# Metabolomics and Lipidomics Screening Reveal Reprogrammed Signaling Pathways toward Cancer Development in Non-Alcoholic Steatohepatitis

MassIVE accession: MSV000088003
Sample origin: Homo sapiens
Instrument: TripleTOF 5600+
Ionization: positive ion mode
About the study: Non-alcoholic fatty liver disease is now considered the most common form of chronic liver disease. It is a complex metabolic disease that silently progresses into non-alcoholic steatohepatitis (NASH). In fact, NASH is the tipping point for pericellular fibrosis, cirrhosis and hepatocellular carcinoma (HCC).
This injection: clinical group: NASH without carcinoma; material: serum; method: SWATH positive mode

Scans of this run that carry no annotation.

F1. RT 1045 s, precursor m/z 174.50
BIG PEAKS (over 20%): 105.068; 135.043; 149.024; 158.153
MID-SIZE PEAKS (5 to 20%): 57.070; 73.065; 77.038; 91.053; 93.058; 107.047; 112.895; 115.052; 121.030; 130.079; 131.079; 132.079; 133.064; 146.059; 151.093; 153.144; 158.097; 161.098; 162.115; 163.037; 163.127; 165.091; 172.093; 172.170

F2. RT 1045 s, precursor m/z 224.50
BIG PEAKS (over 20%): 145.105; 149.024; 159.068; 165.055; 205.161; 217.108; 220.186; 222.113
MID-SIZE PEAKS (5 to 20%): 57.071; 73.066; 77.040; 81.072; 91.056; 93.072; 129.072; 141.002; 147.119; 158.028; 161.099; 163.081; 173.080; 209.158; 211.168; 213.185; 214.094; 217.194; 219.175; 221.189

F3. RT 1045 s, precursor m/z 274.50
BIG PEAKS (over 20%): 149.025; 256.303
MID-SIZE PEAKS (5 to 20%): 121.030; 150.028; 205.087
SMALL PEAKS (up to 5%): 57.071; 257.307; 270.284; 270.316; 271.285

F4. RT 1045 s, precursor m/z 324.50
BIG PEAKS (over 20%): 304.302; 305.306
MID-SIZE PEAKS (5 to 20%): 91.055; 212.238
SMALL PEAKS (up to 5%): 58.065; 187.110; 213.240; 285.214; 306.309; 312.327; 315.199

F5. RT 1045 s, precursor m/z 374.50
BIG PEAKS (over 20%): 85.028; 105.069; 121.063; 129.053; 133.101; 145.099; 149.023; 157.102; 159.115; 173.131; 185.124; 213.162; 249.110; 296.295; 297.297; 327.253; 355.075; 361.288; 365.285; 367.247; 369.165; 370.172; 371.309
MID-SIZE PEAKS (5 to 20%): 131.087; 147.115; 161.133; 255.203; 355.262

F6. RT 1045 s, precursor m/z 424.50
BIG PEAKS (over 20%): 105.069; 159.115; 397.310; 398.312; 405.146; 407.136; 415.319; 416.324
MID-SIZE PEAKS (5 to 20%): 121.064; 133.100; 145.101; 147.115; 161.132; 173.132; 185.125; 355.263; 379.295; 403.204; 406.148; 408.141; 417.326
SMALL PEAKS (up to 5%): 177.126; 179.107; 199.151; 213.164; 249.186; 255.208; 399.317

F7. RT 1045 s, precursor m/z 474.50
BIG PEAKS (over 20%): 184.074
MID-SIZE PEAKS (5 to 20%): 185.077; 313.274; 454.292; 455.296; 462.296; 471.287
SMALL PEAKS (up to 5%): 104.106; 314.276; 436.280

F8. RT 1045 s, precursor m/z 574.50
BIG PEAKS (over 20%): 184.076; 558.297; 570.358; 571.358
MID-SIZE PEAKS (5 to 20%): 104.108; 499.218; 525.242; 534.277; 552.348; 559.302; 562.334; 568.347; 569.331; 572.360
SMALL PEAKS (up to 5%): 86.097; 227.204; 496.341; 509.249; 518.316; 523.229; 533.264; 551.252; 553.349; 554.372; 555.283; 564.342; 569.223

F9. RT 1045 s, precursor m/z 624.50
BIG PEAKS (over 20%): 355.071; 608.310; 609.315; 610.183; 611.180; 612.182; 616.174; 617.176
MID-SIZE PEAKS (5 to 20%): 104.107; 221.083; 227.201; 281.052; 356.072; 357.066; 530.210; 534.290; 535.302; 549.238; 557.161; 558.316; 600.354; 610.317; 613.188; 614.182; 614.419; 615.171; 615.320; 618.186

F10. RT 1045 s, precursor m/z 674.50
BIG PEAKS (over 20%): 534.297; 616.176; 617.181; 654.143
MID-SIZE PEAKS (5 to 20%): 184.072; 227.198; 341.019; 342.016; 429.086; 430.092; 431.085; 530.205; 610.124; 614.187; 618.181; 651.358; 653.342; 653.411; 655.132; 655.394; 657.100; 657.343; 661.194; 662.194; 664.370; 667.428; 671.108; 672.136

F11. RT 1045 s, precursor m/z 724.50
BIG PEAKS (over 20%): 184.074; 703.577; 704.576
MID-SIZE PEAKS (5 to 20%): 185.079; 227.204; 534.296; 611.157; 616.188; 682.460; 701.556; 705.583; 709.445; 719.469; 719.993
SMALL PEAKS (up to 5%): 387.103; 530.205; 617.193; 655.127; 701.302; 703.356; 705.298; 706.373; 715.091; 720.109; 720.308

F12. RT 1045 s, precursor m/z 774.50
BIG PEAKS (over 20%): 184.075; 753.502; 755.366; 756.546; 757.556; 758.202; 758.570; 760.589; 761.603; 768.579
MID-SIZE PEAKS (5 to 20%): 518.323; 530.212; 534.299; 535.306; 616.176; 754.442; 759.233; 759.398; 759.574; 760.226; 761.223; 762.514; 762.602; 763.496; 767.552; 769.558; 770.489; 772.595

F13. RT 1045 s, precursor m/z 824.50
BIG PEAKS (over 20%): 184.074; 534.298; 806.574; 807.574; 808.578; 810.598; 811.595; 818.358; 819.363
MID-SIZE PEAKS (5 to 20%): 387.111; 475.222; 530.213; 558.302; 785.462; 789.502; 800.556; 804.566; 805.589; 809.456; 809.547; 810.456; 813.324; 814.451; 818.511; 819.514; 820.536; 821.548; 822.551

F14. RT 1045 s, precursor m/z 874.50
BIG PEAKS (over 20%): 336.698; 415.325; 454.285; 454.312; 455.314; 509.243; 518.318; 530.207; 534.288; 535.291; 536.297; 544.319; 622.427; 660.425; 852.557; 854.447; 854.596; 857.403; 857.461; 857.959; 860.532; 864.390; 868.455; 869.507; 870.129; 870.430; 872.503; 872.940

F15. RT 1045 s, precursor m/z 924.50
BIG PEAKS (over 20%): 471.284; 496.348; 518.324; 519.325; 530.194; 534.291; 535.296; 616.191; 617.178; 674.407; 766.306; 770.318; 844.511; 896.192; 901.530; 903.890; 905.467; 906.265; 907.565; 909.281; 909.481; 910.598; 911.335; 914.391; 916.520; 918.335; 921.458; 922.882

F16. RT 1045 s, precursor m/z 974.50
BIG PEAKS (over 20%): 387.102; 518.316; 519.321; 530.203; 532.216; 534.292; 535.305; 536.288; 584.304; 960.054; 967.528; 968.992
MID-SIZE PEAKS (5 to 20%): 475.214; 531.223; 558.304; 560.485; 900.186; 902.230; 953.487; 956.137; 959.424; 960.140; 963.540; 966.613; 967.924; 970.100; 971.533; 972.098

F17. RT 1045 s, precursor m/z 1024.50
BIG PEAKS (over 20%): 475.243; 518.327; 530.215; 534.298; 535.308; 536.302; 544.320; 558.293; 588.163; 616.183; 617.179; 641.126; 741.549; 880.917; 960.150; 992.158; 1001.608; 1003.396; 1004.577; 1005.437; 1006.100; 1010.335; 1016.555; 1019.393; 1021.469; 1022.001; 1022.123; 1022.539

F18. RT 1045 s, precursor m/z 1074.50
BIG PEAKS (over 20%): 471.276; 534.294; 535.297; 558.291; 584.323; 608.295; 1053.431; 1061.479; 1061.547; 1065.418; 1065.755; 1066.304; 1066.719; 1068.431; 1069.513; 1070.472
MID-SIZE PEAKS (5 to 20%): 112.896; 519.337; 530.199; 616.199; 742.553; 946.181; 1052.404; 1052.720; 1053.625; 1063.073; 1072.749

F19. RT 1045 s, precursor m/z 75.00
BIG PEAKS (over 20%): 59.049; 69.045
MID-SIZE PEAKS (5 to 20%): 53.002; 57.064; 60.046; 60.080; 61.036; 70.065; 72.081
SMALL PEAKS (up to 5%): 56.051; 65.038

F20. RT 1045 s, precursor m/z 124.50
BIG PEAKS (over 20%): 58.065; 59.049; 59.072; 65.038; 118.085
MID-SIZE PEAKS (5 to 20%): 55.053; 57.895; 58.029; 69.035; 72.081; 73.064; 77.040; 81.068; 91.053; 93.035; 93.058; 103.053; 107.062; 108.084; 109.011; 114.092; 116.069; 117.070; 121.029; 122.082
SMALL PEAKS (up to 5%): 92.048; 95.050; 122.099

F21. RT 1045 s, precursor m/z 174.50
BIG PEAKS (over 20%): 135.045; 146.077; 149.023; 158.155
MID-SIZE PEAKS (5 to 20%): 59.050; 77.037; 105.036; 105.070; 107.049; 107.084; 121.094; 131.083; 133.064; 133.103; 134.098; 135.098; 145.092; 150.028; 152.145; 158.090; 159.068; 159.159; 161.100; 162.109; 163.042; 168.076; 170.100; 171.149

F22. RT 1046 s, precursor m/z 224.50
BIG PEAKS (over 20%): 57.070; 77.041; 81.071; 91.055; 93.071; 95.086; 133.063; 143.090; 145.101; 149.025; 165.060; 177.131; 205.164; 206.166; 217.113; 219.175; 220.178; 222.114
MID-SIZE PEAKS (5 to 20%): 73.066; 79.056; 99.007; 105.072; 107.083; 109.102; 129.070; 159.069; 173.087; 207.161

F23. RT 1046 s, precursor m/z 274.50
BIG PEAKS (over 20%): 149.024
MID-SIZE PEAKS (5 to 20%): 150.027; 205.085; 256.300
SMALL PEAKS (up to 5%): 57.070; 121.028; 201.048; 255.233; 257.303

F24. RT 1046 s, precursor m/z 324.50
BIG PEAKS (over 20%): 304.302; 305.307
MID-SIZE PEAKS (5 to 20%): 91.055; 212.238; 315.196
SMALL PEAKS (up to 5%): 187.112; 213.242; 306.306; 317.118

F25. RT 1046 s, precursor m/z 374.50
BIG PEAKS (over 20%): 85.028; 105.070; 121.063; 129.055; 145.100; 147.115; 149.022; 157.101; 159.116; 185.134; 296.295; 353.169; 355.243; 359.215; 365.289; 367.242; 369.169; 370.178
MID-SIZE PEAKS (5 to 20%): 133.101; 161.131; 173.132; 241.192; 249.111; 297.297; 339.254; 351.188; 371.121; 372.309

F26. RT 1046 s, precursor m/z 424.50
BIG PEAKS (over 20%): 105.069; 397.310; 398.315; 405.146; 407.133; 415.321; 416.325
MID-SIZE PEAKS (5 to 20%): 113.059; 145.100; 159.117; 161.132; 173.134; 199.151; 213.164; 355.261; 379.300; 399.316; 403.221; 406.148; 408.134; 417.324
SMALL PEAKS (up to 5%): 121.064; 179.105; 237.185; 241.196; 404.211; 406.277; 408.317

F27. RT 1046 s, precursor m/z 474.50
BIG PEAKS (over 20%): 184.074; 313.275
MID-SIZE PEAKS (5 to 20%): 185.077; 314.277; 436.280; 454.293; 455.300; 462.298; 471.288
SMALL PEAKS (up to 5%): 104.107; 445.118

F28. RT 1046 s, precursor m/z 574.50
BIG PEAKS (over 20%): 184.074; 558.293; 570.357; 571.362
MID-SIZE PEAKS (5 to 20%): 104.106; 499.226; 525.237; 552.351; 559.304; 560.307; 562.323; 564.323; 568.346; 572.359
SMALL PEAKS (up to 5%): 496.342; 509.246; 516.313; 533.270; 555.237; 555.289; 566.329; 569.199; 569.348

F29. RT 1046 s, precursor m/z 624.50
BIG PEAKS (over 20%): 355.072; 608.314; 609.313; 610.182; 611.185; 612.187; 616.177; 617.184
MID-SIZE PEAKS (5 to 20%): 221.085; 227.201; 266.997; 281.053; 356.072; 357.070; 517.311; 530.203; 534.295; 535.291; 549.231; 557.166; 558.311; 559.321; 610.310; 613.183; 614.182; 615.193; 618.168
SMALL PEAKS (up to 5%): 558.169

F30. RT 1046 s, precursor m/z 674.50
BIG PEAKS (over 20%): 429.085; 530.206; 534.296; 616.176; 617.178; 654.126
MID-SIZE PEAKS (5 to 20%): 184.072; 227.198; 341.018; 355.067; 356.065; 403.143; 431.085; 509.229; 535.301; 610.124; 614.182; 618.180; 638.143; 653.422; 655.127; 657.338; 661.177; 662.459; 664.116; 667.154; 668.424; 672.160
